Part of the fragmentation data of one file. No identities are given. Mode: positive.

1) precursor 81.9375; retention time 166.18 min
|mz|Relative (%)|
|---|---|
|41.0264|48|
|54.0339|87|
|67.0412|46|
|79.9418|100|

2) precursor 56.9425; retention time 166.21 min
|mz|Relative (%)|
|---|---|
|42.0343|8|
|54.9387|5|
|56.9420|100|

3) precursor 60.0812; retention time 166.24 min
|mz|Relative (%)|
|---|---|
|42.0339|5|
|43.0178|17|
|44.0142|5|
|44.0500|100|
|45.0575|28|
|60.0806|15|

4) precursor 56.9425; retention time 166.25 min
|mz|Relative (%)|
|---|---|
|55.7469|1|
|55.9346|100|
|56.0513|2|
|56.9417|26|
|56.9650|22|
|57.0578|3|

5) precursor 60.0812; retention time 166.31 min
|mz|Relative (%)|
|---|---|
|42.0332|5|
|43.0186|24|
|44.0502|100|
|44.0748|2|
|45.0583|16|
|45.2647|1|
|49.9875|4|
|60.0810|17|

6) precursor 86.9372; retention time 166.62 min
|mz|Relative (%)|
|---|---|
|40.9690|12|
|41.0384|26|
|53.9385|13|
|54.0371|5|
|55.9358|100|
|56.0484|13|
|56.9422|41|
|69.9345|93|
|69.9719|1|
|70.9413|51|

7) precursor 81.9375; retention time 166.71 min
|mz|Relative (%)|
|---|---|
|42.0339|59|
|42.0552|4|
|55.0528|13|
|56.9640|62|
|67.0415|100|
|67.0710|4|
|78.0408|21|

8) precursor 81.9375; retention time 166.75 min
|mz|Relative (%)|
|---|---|
|40.9871|5|
|41.0387|64|
|42.0427|38|
|54.0427|100|
|54.0703|4|
|55.0560|47|
|67.0397|41|
|70.9399|24|

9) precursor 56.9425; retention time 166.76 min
|mz|Relative (%)|
|---|---|
|42.0323|2|
|56.9421|100|

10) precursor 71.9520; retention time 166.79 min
|mz|Relative (%)|
|---|---|
|42.0344|65|
|42.3081|2|
|44.0506|34|
|55.0540|32|
|55.0786|1|
|55.9350|26|
|55.9571|5|
|56.0497|40|
|57.0577|100|
|57.0939|1|
|71.9522|48|

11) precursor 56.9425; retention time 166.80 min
|mz|Relative (%)|
|---|---|
|42.0332|4|
|56.9421|100|

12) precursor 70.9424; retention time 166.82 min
|mz|Relative (%)|
|---|---|
|42.0425|51|
|43.0185|29|
|43.0533|13|
|44.0485|44|
|53.9393|100|
|70.9416|40|

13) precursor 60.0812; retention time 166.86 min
|mz|Relative (%)|
|---|---|
|42.0343|4|
|43.0185|26|
|44.0500|100|
|45.0572|33|
|45.1889|2|
|46.9051|1|
|49.9865|2|
|60.0808|18|

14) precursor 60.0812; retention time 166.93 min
|mz|Relative (%)|
|---|---|
|43.0187|21|
|44.0498|100|
|45.0220|4|
|45.0576|25|
|60.0812|11|

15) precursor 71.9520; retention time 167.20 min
|mz|Relative (%)|
|---|---|
|40.1557|2|
|40.9281|1|
|40.9886|3|
|41.0392|20|
|42.0342|79|
|44.0500|19|
|53.0384|2|
|55.0547|100|
|55.0865|2|
|55.9342|44|
|56.0502|14|
|56.2462|1|
|57.0573|98|
|70.0657|8|
|71.9514|55|

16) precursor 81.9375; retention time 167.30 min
|mz|Relative (%)|
|---|---|
|40.9869|85|
|41.0251|15|
|42.0419|72|
|53.0374|20|
|56.9647|100|
|56.9923|3|
|80.0480|18|
|80.0578|51|

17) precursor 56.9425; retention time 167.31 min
|mz|Relative (%)|
|---|---|
|42.0329|7|
|56.9423|100|

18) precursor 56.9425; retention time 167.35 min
|mz|Relative (%)|
|---|---|
|42.0334|3|
|56.9424|100|

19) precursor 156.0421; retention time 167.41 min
|mz|Relative (%)|
|---|---|
|51.9395|67|
|52.9403|90|
|56.9412|54|
|67.9344|96|
|68.0481|30|
|68.9434|42|
|86.0589|69|
|92.9663|100|
|99.9302|25|
|156.0424|23|

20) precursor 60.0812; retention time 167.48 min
|mz|Relative (%)|
|---|---|
|42.0346|13|
|42.0415|9|
|43.0179|30|
|43.0419|3|
|44.0130|4|
|44.0500|100|
|44.2619|2|
|45.0576|53|
|60.0814|20|

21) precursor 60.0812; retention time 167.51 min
|mz|Relative (%)|
|---|---|
|42.3020|2|
|43.0183|35|
|43.0431|1|
|43.2550|2|
|44.0127|4|
|44.0499|100|
|44.0885|2|
|45.0576|37|
|49.9868|8|
|60.0806|21|

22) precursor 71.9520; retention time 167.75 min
|mz|Relative (%)|
|---|---|
|40.0499|5|
|42.0344|87|
|44.0499|32|
|55.0545|87|
|55.9340|49|
|55.9569|2|
|56.0494|82|
|57.0580|100|
|57.0921|1|
|57.1942|4|
|71.9510|75|

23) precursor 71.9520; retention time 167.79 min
|mz|Relative (%)|
|---|---|
|41.0384|16|
|42.0341|51|
|42.1140|6|
|42.9835|8|
|55.0544|94|
|55.0814|1|
|55.4468|2|
|55.9350|91|
|55.9631|3|
|56.0495|54|
|57.0577|100|
|57.2810|4|
|58.0663|26|
|58.0997|1|
|70.0633|17|
|71.9518|85|

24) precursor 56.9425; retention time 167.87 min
|mz|Relative (%)|
|---|---|
|41.0377|4|
|56.9423|100|

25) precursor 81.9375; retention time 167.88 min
|mz|Relative (%)|
|---|---|
|40.9870|100|
|41.0384|96|
|54.0409|26|
|55.9367|5|
|77.0360|56|

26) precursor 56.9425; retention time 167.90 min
|mz|Relative (%)|
|---|---|
|41.0267|8|
|42.0335|13|
|56.9423|100|

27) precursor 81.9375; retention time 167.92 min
|mz|Relative (%)|
|---|---|
|49.9879|38|
|56.9633|28|
|66.0412|26|
|79.0552|100|
|79.0922|5|

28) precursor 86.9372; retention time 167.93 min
|mz|Relative (%)|
|---|---|
|43.9552|11|
|44.0496|29|
|53.9388|25|
|55.9341|3|
|56.9341|1|
|57.0520|8|
|69.9343|100|
|70.0662|11|
|70.9425|63|
|86.9373|10|

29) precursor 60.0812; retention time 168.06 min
|mz|Relative (%)|
|---|---|
|42.0340|3|
|43.0181|62|
|44.0500|100|
|44.2114|3|
|45.0579|63|
|60.0808|13|

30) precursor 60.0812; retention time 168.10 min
|mz|Relative (%)|
|---|---|
|42.0342|2|
|42.2720|2|
|42.4803|1|
|43.0186|7|
|44.0142|5|
|44.0501|100|
|45.0475|10|
|45.0576|25|
|60.0807|20|

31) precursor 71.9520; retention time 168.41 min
|mz|Relative (%)|
|---|---|
|40.9866|5|
|42.0345|100|
|42.0620|2|
|42.3263|1|
|43.0175|3|
|44.0506|19|
|51.8437|3|
|55.0544|36|
|55.9337|7|
|55.9574|16|
|56.0505|45|
|56.1885|3|
|57.0578|94|
|70.0644|14|
|71.9516|49|

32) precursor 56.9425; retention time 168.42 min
|mz|Relative (%)|
|---|---|
|42.0335|17|
|56.9419|100|

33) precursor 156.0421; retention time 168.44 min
|mz|Relative (%)|
|---|---|
|40.9696|100|
|40.9950|5|
|53.0044|41|
|58.0655|2|
|67.9343|5|
|70.0632|21|
|78.9652|42|
|80.0481|64|
|80.9471|14|
|82.9588|41|
|83.9286|35|
|84.0794|68|
|86.0941|34|
|86.9344|55|
|96.9377|32|
|109.9633|93|
|112.0532|46|
|138.9522|38|

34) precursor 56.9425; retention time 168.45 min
|mz|Relative (%)|
|---|---|
|42.0335|5|
|56.9423|100|

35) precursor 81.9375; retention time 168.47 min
|mz|Relative (%)|
|---|---|
|41.0398|48|
|42.0417|35|
|53.0385|68|
|55.0168|29|
|67.0397|6|
|67.9533|100|
|67.9693|13|
|79.9400|58|

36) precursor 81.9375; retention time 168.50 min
|mz|Relative (%)|
|---|---|
|42.0424|100|
|49.9862|25|
|53.0384|81|
|55.9334|87|
|67.0428|84|

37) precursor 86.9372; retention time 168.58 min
|mz|Relative (%)|
|---|---|
|41.0391|38|
|44.9925|15|
|53.9385|34|
|53.9603|2|
|56.9420|17|
|69.9339|100|
|70.9411|26|
|71.9281|19|
|72.0793|34|
|86.9361|13|

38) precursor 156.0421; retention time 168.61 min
|mz|Relative (%)|
|---|---|
|56.0502|42|
|56.9423|84|
|67.9370|33|
|69.9423|66|
|69.9666|6|
|72.9364|41|
|83.9236|100|
|83.9592|4|
|87.0127|14|
|97.9672|19|
|112.0507|50|
|114.9580|94|
|114.9985|33|
|137.9627|43|
|141.0747|19|

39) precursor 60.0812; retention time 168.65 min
|mz|Relative (%)|
|---|---|
|43.0182|19|
|43.3664|1|
|44.0502|100|
|44.1556|2|
|45.0578|28|
|60.0819|5|

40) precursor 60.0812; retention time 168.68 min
|mz|Relative (%)|
|---|---|
|40.9874|3|
|43.0184|22|
|44.0255|6|
|44.0501|100|
|45.0583|29|
|60.0802|26|

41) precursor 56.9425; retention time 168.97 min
|mz|Relative (%)|
|---|---|
|42.0336|3|
|56.9425|100|

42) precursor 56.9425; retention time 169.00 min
|mz|Relative (%)|
|---|---|
|42.0349|4|
|56.9422|100|

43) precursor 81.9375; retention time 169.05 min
|mz|Relative (%)|
|---|---|
|53.0383|72|
|53.0606|5|
|55.0418|100|
|55.0734|4|

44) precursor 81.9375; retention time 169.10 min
|mz|Relative (%)|
|---|---|
|54.0332|43|
|79.9408|100|
|80.0546|62|
|81.9365|70|

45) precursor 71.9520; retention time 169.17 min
|mz|Relative (%)|
|---|---|
|41.0384|7|
|42.0344|62|
|44.0501|25|
|55.0552|22|
|55.1704|1|
|55.9352|33|
|55.9567|16|
|56.0493|43|
|56.2069|2|
|56.3165|1|
|57.0577|100|
|57.2234|2|
|57.2467|2|
|71.9519|26|

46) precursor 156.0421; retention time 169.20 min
|mz|Relative (%)|
|---|---|
|51.9407|70|
|52.9473|20|
|56.9396|15|
|67.9349|100|
|67.9674|2|
|68.9418|68|
|69.9492|7|
|72.9360|66|
|83.9303|31|
|96.0464|14|
|98.9761|56|
|99.0041|3|
|110.0463|22|
|113.9372|55|
|113.9772|2|
|114.9928|10|
|126.0887|36|

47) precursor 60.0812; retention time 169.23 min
|mz|Relative (%)|
|---|---|
|42.0339|3|
|43.0181|12|
|43.2020|1|
|44.0130|7|
|44.0502|100|
|45.0195|3|
|45.0578|64|
|45.2838|2|
|49.9871|1|
|60.0800|10|

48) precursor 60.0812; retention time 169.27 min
|mz|Relative (%)|
|---|---|
|42.0346|18|
|43.0174|12|
|43.0396|3|
|44.0500|100|
|44.0793|2|
|44.2827|1|
|44.5535|2|
|45.0580|47|
|45.1722|3|
|60.0816|8|

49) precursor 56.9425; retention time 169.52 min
|mz|Relative (%)|
|---|---|
|41.0248|5|
|42.0344|4|
|56.9426|100|

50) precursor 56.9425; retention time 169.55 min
|mz|Relative (%)|
|---|---|
|42.0349|2|
|56.9424|100|

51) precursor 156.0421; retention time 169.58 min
|mz|Relative (%)|
|---|---|
|52.9478|100|
|55.0529|18|
|60.9290|20|
|71.0060|15|
|86.9522|25|
|96.9141|34|
|96.9346|72|
|112.0533|61|
|120.9552|24|

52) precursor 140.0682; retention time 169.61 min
|mz|Relative (%)|
|---|---|
|51.9400|18|
|52.0477|3|
|54.9473|100|
|57.9356|2|
|67.9354|4|
|70.9417|8|
|80.9926|2|
|81.0556|10|
|81.9377|11|
|83.9294|35|
|95.9726|9|
|96.0781|23|
|97.9375|3|
|98.9354|13|
|98.9578|1|
|121.9510|9|
|121.9826|2|

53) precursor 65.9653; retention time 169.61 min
|mz|Relative (%)|
|---|---|
|56.9638|19|
|65.9656|100|

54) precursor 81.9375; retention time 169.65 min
|mz|Relative (%)|
|---|---|
|40.9862|7|
|47.0086|100|
|53.0383|47|

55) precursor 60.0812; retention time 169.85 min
|mz|Relative (%)|
|---|---|
|43.0176|14|
|44.0500|100|
|45.0578|50|
|60.0804|27|

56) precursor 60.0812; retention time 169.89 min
|mz|Relative (%)|
|---|---|
|42.0326|2|
|43.0176|8|
|43.0283|4|
|44.0501|100|
|44.2943|1|
|45.0580|26|
|60.0808|6|

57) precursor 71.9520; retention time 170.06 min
|mz|Relative (%)|
|---|---|
|42.0342|46|
|44.0482|12|
|53.0387|5|
|55.0544|28|
|55.9347|45|
|55.9569|10|
|56.0498|30|
|57.0578|100|
|57.0871|2|
|70.0626|2|
|71.9512|33|

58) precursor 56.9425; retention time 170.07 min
|mz|Relative (%)|
|---|---|
|55.9345|100|
|56.9420|35|
|56.9649|33|

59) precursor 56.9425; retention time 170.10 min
|mz|Relative (%)|
|---|---|
|42.0348|15|
|56.9404|100|

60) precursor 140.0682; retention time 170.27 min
|mz|Relative (%)|
|---|---|
|51.9401|12|
|54.9469|100|
|56.9424|12|
|57.9355|4|
|69.0703|5|
|70.9368|3|
|81.0533|19|
|81.0744|1|
|83.9296|54|
|84.0762|3|
|95.9740|8|
|96.0774|24|
|96.9386|11|
|98.9380|7|
|98.9598|11|
|121.9558|4|
|125.0745|3|
|140.0678|15|

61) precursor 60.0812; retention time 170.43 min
|mz|Relative (%)|
|---|---|
|42.0334|4|
|43.0175|8|
|43.0299|10|
|44.0499|100|
|45.0574|12|
|45.3559|1|
|58.0640|4|
|60.0804|13|

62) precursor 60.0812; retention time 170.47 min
|mz|Relative (%)|
|---|---|
|42.0344|2|
|43.0177|20|
|43.0373|4|
|44.0498|100|
|45.0571|18|
|60.0815|16|

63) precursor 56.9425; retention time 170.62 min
|mz|Relative (%)|
|---|---|
|42.0329|8|
|56.9427|100|

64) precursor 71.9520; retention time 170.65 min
|mz|Relative (%)|
|---|---|
|42.0339|76|
|42.0574|3|
|43.9514|14|
|44.0498|39|
|53.0387|13|
|53.9625|6|
|55.0539|73|
|55.9344|79|
|55.9569|29|
|56.0497|60|
|57.0573|100|
|57.3232|3|
|70.0655|9|
|71.9525|46|

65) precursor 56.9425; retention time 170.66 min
|mz|Relative (%)|
|---|---|
|41.0382|6|
|42.0333|14|
|56.9423|100|

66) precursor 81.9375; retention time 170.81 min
|mz|Relative (%)|
|---|---|
|53.9391|37|
|53.9740|1|
|55.9340|33|
|63.9886|28|
|67.0412|100|
|80.0554|4|

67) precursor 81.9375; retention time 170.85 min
|mz|Relative (%)|
|---|---|
|40.9866|83|
|40.9996|12|
|54.0352|100|
|55.9350|59|
|67.0168|89|

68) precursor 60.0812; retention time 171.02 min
|mz|Relative (%)|
|---|---|
|40.9874|3|
|42.0350|8|
|43.0177|6|
|43.0295|9|
|44.0500|100|
|44.0739|2|
|45.0576|31|
|60.0818|18|

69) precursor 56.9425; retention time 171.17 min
|mz|Relative (%)|
|---|---|
|41.0393|6|
|56.9422|100|

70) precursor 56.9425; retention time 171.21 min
|mz|Relative (%)|
|---|---|
|42.0346|30|
|56.9416|100|

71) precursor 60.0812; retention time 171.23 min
|mz|Relative (%)|
|---|---|
|42.0349|5|
|43.0182|5|
|43.9561|1|
|44.0502|100|
|45.0575|23|
|49.9878|6|
|60.0812|6|

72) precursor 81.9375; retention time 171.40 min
|mz|Relative (%)|
|---|---|
|40.9877|100|
|41.0384|47|
|65.0373|36|
|67.0396|15|
|78.0404|23|
|80.0579|42|

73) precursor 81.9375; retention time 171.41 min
|mz|Relative (%)|
|---|---|
|54.0342|63|
|55.0170|16|
|55.0530|28|
|67.0407|100|
|77.0376|40|
|77.0576|4|
|79.0533|36|

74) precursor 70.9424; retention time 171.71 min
|mz|Relative (%)|
|---|---|
|41.0387|23|
|42.0339|100|
|42.0602|4|
|43.4528|68|
|53.9386|50|
|70.9412|81|

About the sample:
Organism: Homo sapiens
Instrument: 6545 Q-TOF LC/MS
Study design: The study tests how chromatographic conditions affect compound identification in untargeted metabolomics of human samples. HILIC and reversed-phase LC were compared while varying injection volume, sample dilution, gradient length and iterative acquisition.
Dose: 40 uL injection
Project: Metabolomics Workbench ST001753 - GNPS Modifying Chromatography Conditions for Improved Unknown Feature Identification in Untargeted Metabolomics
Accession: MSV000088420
